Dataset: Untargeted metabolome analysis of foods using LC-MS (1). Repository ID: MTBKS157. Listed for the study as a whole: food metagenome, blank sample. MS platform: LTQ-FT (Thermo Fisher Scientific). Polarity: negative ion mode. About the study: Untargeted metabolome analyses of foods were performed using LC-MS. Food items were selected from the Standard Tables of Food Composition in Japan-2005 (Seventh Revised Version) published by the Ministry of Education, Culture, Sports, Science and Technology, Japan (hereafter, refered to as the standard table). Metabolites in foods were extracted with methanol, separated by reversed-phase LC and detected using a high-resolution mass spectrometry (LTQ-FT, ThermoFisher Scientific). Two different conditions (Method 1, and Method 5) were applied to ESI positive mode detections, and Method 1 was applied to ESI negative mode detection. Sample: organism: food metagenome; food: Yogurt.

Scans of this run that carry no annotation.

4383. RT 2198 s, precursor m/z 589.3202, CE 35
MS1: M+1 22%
501.3857 11,
545.3671 100

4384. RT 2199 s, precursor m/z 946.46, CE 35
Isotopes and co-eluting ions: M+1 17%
857.5490 9,
858.5986 3,
901.4235 100,
902.4188 25

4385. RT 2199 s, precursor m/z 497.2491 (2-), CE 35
367.2689 19,
367.8763 3,
382.3127 6,
421.8314 5,
424.8132 7,
430.8488 4,
440.0048 100,
473.5207 9,
482.4942 33,
488.4492 68

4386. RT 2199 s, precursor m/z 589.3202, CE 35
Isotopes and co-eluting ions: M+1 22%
501.3621 8,
502.4124 2,
545.3606 100,
546.4268 27

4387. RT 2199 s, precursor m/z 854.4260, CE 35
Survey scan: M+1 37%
626.4003 20,
636.3990 10,
670.4121 65,
671.4268 21,
792.4797 28,
793.5084 17,
810.4702 100,
811.5529 42,
836.4667 59,
837.4278 33

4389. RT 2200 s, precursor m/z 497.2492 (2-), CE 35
358.4132 3,
367.3899 25,
382.3528 8,
421.7944 5,
425.0061 9,
439.9962 100,
473.4687 8,
482.3624 22,
482.9663 10,
488.4819 69

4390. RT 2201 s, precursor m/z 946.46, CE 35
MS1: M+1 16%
857.5201 9,
858.4623 9,
901.4447 100,
902.4596 63

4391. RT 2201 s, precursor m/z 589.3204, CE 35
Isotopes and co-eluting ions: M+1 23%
501.3843 8,
502.5067 3,
545.3635 100,
546.3676 27

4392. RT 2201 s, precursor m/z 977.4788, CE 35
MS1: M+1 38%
897.4537 15,
915.5107 51,
928.5410 28,
929.4991 32,
933.4980 62,
941.5560 29,
946.5764 19,
947.5739 47,
958.6447 100,
959.4963 95

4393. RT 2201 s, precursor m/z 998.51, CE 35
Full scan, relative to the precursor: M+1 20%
865.5375 7,
882.5856 15,
949.6215 21,
950.5530 9,
961.5491 12,
962.5153 9,
967.5272 23,
979.5310 100,
980.5122 46,
981.6166 8

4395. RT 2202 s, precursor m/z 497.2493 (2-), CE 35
358.3290 3,
367.2548 18,
367.8588 5,
382.2740 8,
421.9680 9,
424.9689 11,
439.9763 100,
473.4897 8,
482.4670 35,
488.4334 64

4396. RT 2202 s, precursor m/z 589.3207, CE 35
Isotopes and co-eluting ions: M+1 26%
501.3881 8,
502.3771 3,
545.3496 100,
546.3593 25

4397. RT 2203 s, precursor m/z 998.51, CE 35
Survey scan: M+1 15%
865.5758 7,
882.5599 14,
949.5490 23,
950.5564 8,
961.5251 12,
962.5160 9,
967.5066 24,
979.5425 100,
980.4912 46,
981.4778 6

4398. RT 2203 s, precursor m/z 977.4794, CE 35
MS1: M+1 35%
915.5460 39,
928.5344 26,
929.4905 35,
933.4907 56,
941.5306 25,
942.5283 15,
946.5432 17,
947.5974 40,
958.4880 70,
959.4895 100

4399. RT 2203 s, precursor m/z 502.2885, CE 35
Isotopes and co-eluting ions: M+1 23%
414.3233 11,
458.3273 100,
471.3645 2

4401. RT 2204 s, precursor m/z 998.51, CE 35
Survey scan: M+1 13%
865.5383 7,
882.5902 14,
949.5410 25,
950.5410 8,
961.6157 11,
962.5491 8,
967.5645 22,
979.5172 100,
980.4712 46,
981.5555 6

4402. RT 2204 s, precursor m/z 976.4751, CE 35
915.5550 35,
928.5269 20,
929.5005 23,
933.4695 43,
941.4727 28,
942.5496 15,
947.5258 32,
958.4966 61,
959.4943 100,
960.4824 17

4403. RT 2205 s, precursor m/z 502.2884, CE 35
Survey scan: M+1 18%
414.4417 10,
458.3069 100

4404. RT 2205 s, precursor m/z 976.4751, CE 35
560.4713 18,
762.5251 17,
861.5108 16,
914.4850 13,
928.4864 33,
934.5941 17,
941.4758 36,
946.5062 26,
958.5122 100,
959.5291 41

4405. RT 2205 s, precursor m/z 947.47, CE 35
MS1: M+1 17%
858.5131 8,
859.6205 2,
884.5068 2,
902.4103 100,
903.4286 18,
928.4686 2

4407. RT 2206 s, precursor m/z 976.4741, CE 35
560.4251 20,
762.4961 14,
861.5380 22,
914.5937 12,
928.4942 33,
934.6199 13,
941.5167 32,
946.5940 28,
958.5144 100,
959.5060 39

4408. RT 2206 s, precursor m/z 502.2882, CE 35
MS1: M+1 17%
414.4139 11,
458.3258 100,
471.3480 5

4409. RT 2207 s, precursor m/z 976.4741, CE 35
915.4979 58,
916.5157 29,
929.4879 34,
933.5067 75,
934.5013 29,
942.4647 19,
947.5349 52,
948.4995 23,
959.4601 100,
960.4961 60

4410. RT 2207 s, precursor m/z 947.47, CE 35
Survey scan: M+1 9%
773.5143 2,
858.6025 9,
859.6039 6,
900.9669 4,
902.4178 100,
903.4783 57,
928.5656 2,
929.5815 2

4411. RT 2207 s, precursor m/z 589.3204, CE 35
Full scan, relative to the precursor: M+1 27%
501.3790 3,
502.4153 8,
503.3768 4,
545.5782 16,
546.3915 100,
547.4301 42

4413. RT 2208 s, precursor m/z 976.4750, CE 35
560.4937 22,
762.5318 13,
861.5139 13,
928.4669 30,
934.4909 14,
940.7200 10,
941.5423 34,
946.6227 21,
958.4719 100,
959.5602 41

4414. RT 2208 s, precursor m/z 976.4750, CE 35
915.4755 60,
916.4575 29,
929.5513 28,
930.4756 21,
933.5314 70,
934.5337 32,
947.5029 50,
948.4522 29,
959.4725 100,
960.4517 60

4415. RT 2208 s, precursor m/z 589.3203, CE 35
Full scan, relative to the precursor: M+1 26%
501.4338 2,
502.3895 8,
503.4344 4,
545.6037 16,
546.3819 100,
547.4540 44

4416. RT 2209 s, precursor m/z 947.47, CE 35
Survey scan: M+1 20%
857.5914 2,
858.5412 8,
859.5019 7,
902.4045 100,
903.4933 55,
928.6063 2,
929.6046 3

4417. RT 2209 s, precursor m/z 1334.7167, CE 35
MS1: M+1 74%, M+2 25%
470.3256 6,
509.3898 7,
624.5918 3,
765.6719 4,
823.5168 3,
922.4556 2,
993.5715 33,
1201.5864 8,
1219.6611 96,
1316.6348 100

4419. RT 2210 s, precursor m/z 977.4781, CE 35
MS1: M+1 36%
915.5093 63,
916.4587 27,
929.4876 33,
933.5389 78,
934.4963 28,
942.4995 19,
947.5267 55,
948.4977 23,
959.4814 100,
960.4717 53

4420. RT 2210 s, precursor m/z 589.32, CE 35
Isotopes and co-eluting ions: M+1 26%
502.4111 9,
503.4368 5,
545.6201 16,
546.3862 100,
547.3828 49

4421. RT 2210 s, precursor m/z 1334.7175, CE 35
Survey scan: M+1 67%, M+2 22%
470.2719 5,
509.4915 5,
624.4689 4,
765.6075 7,
876.5851 2,
922.5367 3,
993.5571 36,
1201.6293 9,
1219.7048 100,
1316.6249 99

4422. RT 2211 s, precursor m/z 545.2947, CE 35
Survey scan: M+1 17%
501.3521 100

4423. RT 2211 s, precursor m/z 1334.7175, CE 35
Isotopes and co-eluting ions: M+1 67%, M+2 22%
509.5074 6,
765.5294 5,
993.5702 32,
994.5415 13,
1201.5233 7,
1202.6339 6,
1219.6989 88,
1220.7621 49,
1316.6279 100,
1317.6333 56

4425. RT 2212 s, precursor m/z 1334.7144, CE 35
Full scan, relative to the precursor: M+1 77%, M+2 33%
470.3386 4,
509.5192 5,
624.4273 3,
765.6415 6,
975.5874 2,
993.6239 32,
1201.5868 8,
1219.6287 97,
1316.6354 100,
1317.5167 3

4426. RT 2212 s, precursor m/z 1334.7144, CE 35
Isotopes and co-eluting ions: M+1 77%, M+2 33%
470.3237 6,
765.5842 5,
993.5668 36,
994.6938 13,
1201.5988 8,
1202.6602 6,
1219.7133 92,
1220.6586 49,
1316.6526 100,
1317.5999 53

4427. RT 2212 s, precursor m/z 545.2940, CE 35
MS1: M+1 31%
501.3630 100

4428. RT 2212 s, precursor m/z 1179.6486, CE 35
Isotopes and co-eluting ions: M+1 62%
988.5809 7,
989.5483 9,
1011.4655 31,
1012.0948 8,
1033.4646 24,
1083.5891 9,
1135.0288 18,
1148.3511 16,
1156.9668 100,
1157.7240 40

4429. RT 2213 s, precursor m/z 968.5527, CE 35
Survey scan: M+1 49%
496.3776 12,
582.4083 12,
624.4468 100,
642.4948 13,
722.4068 6,
812.5610 23,
924.5545 11,
926.5929 28,
950.5694 15,
951.5892 28

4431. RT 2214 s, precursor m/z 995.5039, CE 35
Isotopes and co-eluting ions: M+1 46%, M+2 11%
850.5286 8,
863.5640 7,
880.5438 18,
929.5021 5,
947.5103 32,
959.4751 15,
960.5204 8,
965.5288 26,
977.4775 100,
978.5563 28

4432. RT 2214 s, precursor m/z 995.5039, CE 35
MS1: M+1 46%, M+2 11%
880.5273 17,
947.5232 26,
948.4619 17,
959.5000 11,
960.5276 9,
965.6033 21,
966.6173 10,
977.5204 100,
978.4886 71,
979.4403 14

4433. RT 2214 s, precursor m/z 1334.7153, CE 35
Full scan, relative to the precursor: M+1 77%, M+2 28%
470.2388 5,
509.4630 6,
765.6196 5,
993.5785 34,
994.6311 13,
1201.6375 7,
1219.6935 92,
1220.7758 44,
1316.6763 100,
1317.6053 48

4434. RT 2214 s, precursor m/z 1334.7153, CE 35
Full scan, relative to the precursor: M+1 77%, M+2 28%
509.4554 4,
993.6993 8,
994.6023 27,
995.6646 5,
1202.6655 6,
1220.0254 17,
1220.7179 81,
1221.7596 24,
1317.6609 100,
1318.6510 29

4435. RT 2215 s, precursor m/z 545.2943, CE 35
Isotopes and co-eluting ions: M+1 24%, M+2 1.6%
501.3534 100

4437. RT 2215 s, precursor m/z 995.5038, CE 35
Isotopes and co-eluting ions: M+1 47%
850.5140 8,
863.4948 6,
880.5497 22,
929.4934 6,
947.5393 31,
959.4976 12,
960.5973 7,
965.5374 26,
977.5364 100,
978.5902 32

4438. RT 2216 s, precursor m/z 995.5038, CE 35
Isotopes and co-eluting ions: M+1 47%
880.5107 18,
947.5286 28,
948.5382 16,
959.4790 12,
960.4703 13,
965.5308 26,
966.5591 12,
977.5402 100,
978.5427 75,
979.5557 14

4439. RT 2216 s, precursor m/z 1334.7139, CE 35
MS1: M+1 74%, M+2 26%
509.3306 3,
993.5630 7,
994.5753 24,
995.5396 5,
1202.7310 5,
1219.8231 10,
1220.7300 87,
1221.7065 22,
1317.5844 100,
1318.6370 26

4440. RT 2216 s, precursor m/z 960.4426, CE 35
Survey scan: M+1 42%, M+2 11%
744.5059 3,
855.5132 3,
894.5898 3,
906.5508 2,
912.5181 21,
924.5611 8,
930.6017 4,
942.4971 100

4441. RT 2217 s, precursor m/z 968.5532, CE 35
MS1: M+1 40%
496.4891 16,
582.4211 12,
624.4133 100,
642.3936 12,
722.4806 6,
739.5515 6,
812.5834 24,
926.6168 31,
950.5743 16,
951.5959 28

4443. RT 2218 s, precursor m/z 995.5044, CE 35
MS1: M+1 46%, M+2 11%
850.5770 9,
863.4181 7,
880.5931 19,
929.5237 5,
947.5347 32,
959.4893 13,
960.4972 7,
965.5394 24,
977.5267 100,
978.4835 29

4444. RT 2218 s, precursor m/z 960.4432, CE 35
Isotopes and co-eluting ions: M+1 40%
744.5491 3,
855.5080 2,
894.4733 3,
906.5175 2,
912.4636 22,
924.5317 8,
930.5925 4,
942.4767 100

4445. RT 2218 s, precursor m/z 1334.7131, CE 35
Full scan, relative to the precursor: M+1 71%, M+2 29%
470.2823 3,
766.5794 3,
993.7782 9,
994.6340 22,
995.7076 3,
1202.7130 7,
1220.6273 92,
1221.7236 17,
1317.6173 100,
1318.6519 20

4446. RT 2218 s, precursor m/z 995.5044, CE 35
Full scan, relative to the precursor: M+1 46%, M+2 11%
880.5435 19,
947.5127 24,
948.5294 22,
959.6119 11,
960.5227 12,
965.5344 20,
966.5579 15,
977.5291 100,
978.5327 82,
979.5856 16

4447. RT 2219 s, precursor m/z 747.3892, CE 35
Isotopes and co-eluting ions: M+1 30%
628.4022 4,
629.4954 7,
641.4144 2,
646.4905 10,
659.5025 20,
673.5047 29,
685.3907 7,
703.4306 100,
717.3987 44,
729.4160 16

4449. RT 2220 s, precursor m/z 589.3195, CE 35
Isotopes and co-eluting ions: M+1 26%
501.3804 13,
545.3602 100

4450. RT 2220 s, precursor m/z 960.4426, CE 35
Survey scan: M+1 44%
744.5110 3,
855.4523 3,
894.4863 3,
906.3821 2,
912.4725 21,
924.4804 6,
930.6121 4,
942.5065 100

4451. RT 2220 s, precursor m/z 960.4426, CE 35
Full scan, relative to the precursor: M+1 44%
744.5214 4,
912.4986 19,
913.5157 12,
924.5427 6,
925.5003 6,
930.5279 4,
931.4695 2,
942.4905 100,
943.4485 60

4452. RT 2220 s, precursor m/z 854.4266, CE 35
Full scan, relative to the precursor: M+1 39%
340.3472 6,
469.2659 12,
512.3864 12,
641.4241 11,
707.3818 24,
708.5306 6,
725.4518 100,
763.6737 12,
836.4809 38,
837.4653 18

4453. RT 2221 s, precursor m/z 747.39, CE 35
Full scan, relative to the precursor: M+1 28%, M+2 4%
602.4932 3,
629.4570 8,
641.5291 3,
646.3470 10,
659.4415 21,
673.4254 28,
685.4086 7,
703.4104 100,
717.5123 48,
729.4547 15

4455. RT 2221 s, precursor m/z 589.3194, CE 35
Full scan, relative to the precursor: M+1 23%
501.4943 11,
545.3604 100

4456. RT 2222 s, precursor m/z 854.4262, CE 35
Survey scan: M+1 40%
340.3485 8,
469.3466 10,
512.4628 12,
641.4129 13,
707.3994 28,
708.4916 7,
725.4416 100,
763.6842 14,
836.4478 40,
837.4370 21

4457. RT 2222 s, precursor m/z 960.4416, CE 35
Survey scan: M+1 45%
744.5526 3,
855.5413 2,
894.5802 2,
912.5535 16,
913.5397 8,
924.5079 6,
925.5611 3,
930.5632 3,
942.5574 100,
943.4608 37

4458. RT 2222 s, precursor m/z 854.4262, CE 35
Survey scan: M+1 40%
340.3144 9,
469.3165 10,
512.3481 12,
641.4214 10,
707.4267 30,
708.4491 15,
725.4654 100,
726.4453 37,
836.4911 38,
837.4371 30

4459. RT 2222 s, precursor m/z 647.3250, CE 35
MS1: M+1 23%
413.3217 10,
443.3544 19,
444.3640 12,
487.2526 5,
488.3761 46,
532.3366 100,
559.4189 5,
585.4407 8,
603.3502 54,
629.4203 41

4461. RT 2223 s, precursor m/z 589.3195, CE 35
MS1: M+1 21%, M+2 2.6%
501.3505 12,
545.3933 100

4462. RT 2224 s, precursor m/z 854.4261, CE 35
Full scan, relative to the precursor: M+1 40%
340.1897 9,
469.3730 9,
512.3855 13,
641.4659 9,
707.4155 27,
708.5620 6,
725.5607 100,
763.6647 11,
836.4454 31,
837.5191 21

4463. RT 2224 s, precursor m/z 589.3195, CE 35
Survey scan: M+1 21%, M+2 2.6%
501.4227 8,
502.4730 2,
545.3862 100,
546.3503 29

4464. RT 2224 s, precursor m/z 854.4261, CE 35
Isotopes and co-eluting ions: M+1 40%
340.2909 8,
469.3166 9,
512.3168 13,
641.4760 11,
707.4550 28,
708.4378 12,
725.4470 100,
726.4282 39,
836.5077 37,
837.4241 31

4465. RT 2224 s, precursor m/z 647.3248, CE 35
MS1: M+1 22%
413.3304 10,
443.3217 19,
444.3535 10,
487.2297 6,
488.3378 42,
532.3261 100,
559.3139 5,
585.2759 7,
603.3521 58,
629.4135 42

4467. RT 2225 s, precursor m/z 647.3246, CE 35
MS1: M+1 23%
413.4088 8,
443.3465 20,
444.3938 11,
487.3903 6,
488.3531 40,
532.2952 100,
559.3453 5,
585.3473 6,
603.3809 58,
629.3434 37

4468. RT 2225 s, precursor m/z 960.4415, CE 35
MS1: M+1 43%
744.5038 3,
894.5342 2,
912.5204 16,
913.5157 10,
924.4808 6,
925.4542 3,
930.5257 4,
942.5012 100,
943.4583 45

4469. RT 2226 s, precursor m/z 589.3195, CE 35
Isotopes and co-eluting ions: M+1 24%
501.3874 8,
502.4318 3,
545.3721 100,
546.3409 25

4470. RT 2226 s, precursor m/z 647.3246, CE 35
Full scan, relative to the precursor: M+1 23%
443.4018 17,
444.3754 14,
488.4050 37,
489.4545 15,
532.3315 100,
533.4597 45,
603.4036 49,
604.3931 28,
629.3814 37,
630.4553 21

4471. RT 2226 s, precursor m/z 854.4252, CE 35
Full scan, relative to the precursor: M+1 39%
642.4063 9,
708.4766 31,
709.4387 12,
725.6171 28,
726.4833 100,
727.4096 28,
798.3819 12,
807.1365 24,
837.4366 46,
838.4711 36

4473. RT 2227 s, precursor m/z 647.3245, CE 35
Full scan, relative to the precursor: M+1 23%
443.4041 16,
444.3965 13,
488.3548 38,
489.3549 13,
532.3146 100,
533.3492 31,
603.3605 51,
604.4832 20,
629.3661 40,
630.3472 14

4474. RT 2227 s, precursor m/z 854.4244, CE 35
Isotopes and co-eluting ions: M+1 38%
642.4383 10,
708.4576 31,
709.4554 13,
725.6068 24,
726.4853 100,
727.4810 24,
798.3793 10,
806.9804 14,
837.4539 43,
838.4470 36

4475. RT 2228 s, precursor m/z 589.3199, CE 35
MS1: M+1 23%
501.3621 8,
502.4233 3,
545.3684 100,
546.3326 27

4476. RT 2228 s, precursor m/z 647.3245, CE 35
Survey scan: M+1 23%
488.3623 18,
489.3440 31,
490.3367 24,
532.3515 24,
533.3884 100,
534.4389 78,
604.3685 53,
605.4683 54,
630.3865 36,
631.3922 48

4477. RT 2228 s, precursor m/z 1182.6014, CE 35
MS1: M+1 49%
954.5035 9,
998.5677 21,
1063.6482 6,
1076.5267 9,
1094.5890 26,
1120.5287 24,
1121.5507 9,
1138.5459 100,
1164.5619 47,
1165.5806 8

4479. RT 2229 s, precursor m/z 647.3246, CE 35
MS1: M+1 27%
443.3553 15,
444.4056 13,
488.4305 35,
489.3577 11,
532.3447 100,
533.3721 24,
603.4128 53,
604.3882 15,
629.3691 36,
630.4315 12

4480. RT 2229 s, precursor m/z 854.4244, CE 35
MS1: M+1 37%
642.4582 9,
708.4611 29,
709.4595 13,
725.5183 18,
726.4778 100,
727.4715 24,
798.7494 11,
807.2231 16,
837.4433 44,
838.4451 36

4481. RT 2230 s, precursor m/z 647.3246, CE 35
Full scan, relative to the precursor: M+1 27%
444.3855 17,
488.3530 15,
489.3777 32,
532.3260 23,
533.3641 100,
534.4207 25,
604.4221 51,
605.3771 16,
630.3380 45,
631.3337 16

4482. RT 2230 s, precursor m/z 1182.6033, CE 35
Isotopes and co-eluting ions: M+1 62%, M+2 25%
954.4907 7,
998.6271 19,
1076.5444 9,
1084.5059 6,
1094.6105 23,
1120.5494 23,
1121.6224 10,
1138.5398 100,
1164.4927 40,
1165.5542 10

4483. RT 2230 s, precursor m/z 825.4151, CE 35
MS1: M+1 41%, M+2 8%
409.3555 7,
709.5395 3,
777.4058 4,
795.4470 4,
807.3905 100

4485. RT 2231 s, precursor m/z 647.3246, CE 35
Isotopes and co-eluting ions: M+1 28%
444.3820 20,
489.3214 44,
490.4483 30,
532.5045 35,
533.3713 100,
534.3745 74,
604.4230 49,
605.4562 54,
630.3628 41,
631.3533 38

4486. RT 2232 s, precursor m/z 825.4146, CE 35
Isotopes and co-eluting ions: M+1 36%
409.3315 8,
709.5423 3,
777.4791 4,
795.5825 3,
807.3964 100

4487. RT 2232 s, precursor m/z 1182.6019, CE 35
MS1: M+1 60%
954.5590 10,
998.5829 18,
1076.5830 8,
1084.5519 5,
1094.6194 24,
1120.5737 23,
1121.5925 11,
1138.5618 100,
1164.5217 43,
1165.5568 8

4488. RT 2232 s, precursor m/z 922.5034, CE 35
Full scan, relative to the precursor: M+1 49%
296.2986 4,
374.3171 6,
420.3338 15,
474.3434 7,
517.4250 18,
518.4161 32,
569.5283 5,
595.4917 6,
613.4257 100,
741.4388 33

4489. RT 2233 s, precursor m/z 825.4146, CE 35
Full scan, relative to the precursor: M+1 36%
409.3108 7,
410.3958 2,
777.4234 3,
795.4393 4,
807.4531 100,
808.4219 44

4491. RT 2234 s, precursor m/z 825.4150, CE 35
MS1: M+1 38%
409.3784 7,
709.4391 3,
777.4402 4,
795.4128 4,
807.4053 100

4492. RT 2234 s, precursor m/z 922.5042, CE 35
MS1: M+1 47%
296.2408 4,
374.3046 4,
420.3557 16,
474.4352 10,
517.3422 19,
518.3936 28,
569.6221 6,
613.4299 100,
631.5835 6,
741.4758 36

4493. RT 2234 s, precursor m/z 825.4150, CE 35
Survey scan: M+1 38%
409.4016 6,
777.4996 4,
795.4578 4,
807.4376 100,
808.4303 40

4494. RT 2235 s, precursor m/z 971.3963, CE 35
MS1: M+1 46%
569.4012 5,
613.4371 14,
667.2838 7,
711.3214 24,
822.2704 4,
891.3470 3,
909.4153 19,
927.4674 35,
935.4424 9,
953.3994 100

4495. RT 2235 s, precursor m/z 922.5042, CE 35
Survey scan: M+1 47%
420.3593 15,
474.4470 9,
517.4228 14,
518.3590 33,
519.4243 6,
569.4451 6,
613.4345 100,
614.5513 29,
741.4825 31,
742.5350 13

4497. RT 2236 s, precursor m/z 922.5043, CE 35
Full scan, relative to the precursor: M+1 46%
402.2758 5,
420.3979 17,
474.3580 9,
517.2909 16,
518.3801 34,
569.5016 5,
595.5244 6,
613.4433 100,
631.5125 5,
741.4784 42

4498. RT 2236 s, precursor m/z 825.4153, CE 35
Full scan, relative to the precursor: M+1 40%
409.3821 8,
710.4626 2,
777.4155 3,
795.5090 4,
807.4675 100,
808.4122 40

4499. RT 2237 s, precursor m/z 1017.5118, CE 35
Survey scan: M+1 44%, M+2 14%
785.4960 7,
829.4860 15,
844.4692 10,
888.5287 13,
943.5642 5,
955.4752 19,
969.5111 5,
973.5017 100,
987.5040 11,
999.5570 29

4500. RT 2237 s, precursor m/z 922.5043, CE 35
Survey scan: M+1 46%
420.3445 17,
474.3916 11,
517.3999 15,
518.3592 34,
519.5042 8,
613.4443 100,
614.4481 37,
631.4817 7,
741.4582 33,
742.5154 14

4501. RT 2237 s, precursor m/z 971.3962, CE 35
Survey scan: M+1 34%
551.3179 3,
569.2612 5,
613.3242 12,
667.4047 5,
711.2790 18,
891.3895 3,
909.3957 20,
927.4798 29,
935.4078 12,
953.3782 100

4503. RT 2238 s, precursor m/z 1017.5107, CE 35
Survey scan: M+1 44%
785.4257 7,
829.5167 15,
844.5181 12,
870.5465 6,
888.5306 13,
943.5865 6,
955.5101 20,
973.5138 100,
987.6511 11,
999.5122 30

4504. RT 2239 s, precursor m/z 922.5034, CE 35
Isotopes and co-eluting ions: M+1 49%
374.2304 7,
420.3726 19,
474.3489 8,
517.3840 13,
518.3913 35,
519.3875 8,
613.4698 100,
614.4711 37,
741.4349 36,
742.5040 16

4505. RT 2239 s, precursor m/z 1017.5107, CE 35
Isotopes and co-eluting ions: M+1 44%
829.4486 13,
844.5192 8,
888.4686 14,
955.5270 18,
956.6167 10,
973.5696 100,
974.5085 57,
987.5410 11,
999.4419 30,
1000.5527 18

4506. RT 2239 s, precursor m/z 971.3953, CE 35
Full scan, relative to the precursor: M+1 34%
569.1567 5,
613.3246 13,
667.4359 7,
711.3176 25,
891.4672 3,
909.3337 19,
927.3834 41,
935.4694 9,
953.3824 100

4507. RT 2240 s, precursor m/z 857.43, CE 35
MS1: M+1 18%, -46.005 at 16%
643.4354 11,
708.3926 10,
709.4660 28,
710.5174 10,
725.7010 11,
726.4739 27,
727.4424 100,
728.5473 29,
838.4156 48,
839.4319 34

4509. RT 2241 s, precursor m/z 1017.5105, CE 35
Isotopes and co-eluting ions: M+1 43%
785.4109 8,
829.4884 12,
844.4615 9,
870.4691 6,
888.4944 13,
955.4467 18,
969.4482 5,
973.4921 100,
987.5322 12,
999.4862 32

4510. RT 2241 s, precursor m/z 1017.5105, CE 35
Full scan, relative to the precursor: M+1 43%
829.4729 15,
888.5166 11,
889.5477 11,
955.5139 12,
956.5131 19,
973.5402 77,
974.5015 100,
988.5466 13,
999.4933 29,
1000.5913 29

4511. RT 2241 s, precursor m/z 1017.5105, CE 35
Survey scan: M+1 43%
830.4886 11,
845.6379 8,
889.3733 14,
956.5396 14,
957.5515 11,
974.5054 100,
975.5299 51,
988.5491 11,
1000.4302 35,
1001.4856 18

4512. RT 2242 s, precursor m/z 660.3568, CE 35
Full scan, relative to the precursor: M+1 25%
497.5088 4,
542.4789 6,
554.2580 5,
559.4500 9,
572.4831 29,
586.3694 27,
598.3983 11,
616.4661 100,
630.4921 45,
642.3850 14

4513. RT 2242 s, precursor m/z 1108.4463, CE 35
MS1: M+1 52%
524.3722 3,
653.4575 13,
751.5281 5,
851.4729 4,
863.5616 8,
881.4039 44,
980.4899 3,
992.3984 18,
1010.4993 100,
1090.3650 4

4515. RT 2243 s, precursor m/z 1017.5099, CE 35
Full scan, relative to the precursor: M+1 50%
829.4886 15,
844.4847 10,
888.5231 13,
955.5503 17,
956.5342 11,
973.5355 100,
974.5253 56,
987.5166 12,
999.4767 33,
1000.4756 19

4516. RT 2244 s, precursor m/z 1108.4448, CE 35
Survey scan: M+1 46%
524.3823 3,
653.3663 9,
751.3012 6,
851.5289 3,
863.3932 10,
881.4697 39,
980.3951 3,
992.5364 14,
1010.4983 100,
1090.2970 3

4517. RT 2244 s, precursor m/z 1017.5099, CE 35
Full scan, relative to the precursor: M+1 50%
830.4865 13,
889.5432 14,
956.4812 20,
957.5520 14,
974.4668 99,
975.5029 100,
988.5135 12,
989.4847 13,
1000.4961 36,
1001.4772 31

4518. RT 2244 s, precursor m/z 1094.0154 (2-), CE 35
921.6447 10,
930.7375 22,
952.7750 50,
1063.0410 27,
1063.6573 25,
1072.0015 63,
1072.6484 100,
1076.2930 10,
1079.2834 9,
1352.7020 7

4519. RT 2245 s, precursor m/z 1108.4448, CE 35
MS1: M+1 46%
653.4187 12,
751.3795 6,
863.4144 9,
864.3827 7,
881.4119 39,
882.4591 27,
992.4441 18,
993.4127 9,
1010.4290 100,
1011.4100 68

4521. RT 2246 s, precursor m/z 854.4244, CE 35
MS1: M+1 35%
340.2694 9,
469.3438 9,
512.3593 15,
641.4941 10,
663.4658 6,
707.4198 25,
708.5316 7,
725.4847 100,
836.4531 37,
837.5169 19

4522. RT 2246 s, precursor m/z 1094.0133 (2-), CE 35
900.2593 8,
930.7024 35,
943.7749 14,
952.7375 51,
968.2845 9,
1057.3738 7,
1063.2911 56,
1072.0034 72,
1072.7151 100,
1076.4299 12

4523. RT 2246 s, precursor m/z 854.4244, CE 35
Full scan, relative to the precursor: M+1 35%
340.2791 8,
469.2576 9,
512.3589 12,
641.4139 11,
707.3834 28,
708.4604 15,
725.4500 100,
726.5248 31,
836.4398 38,
837.4093 34
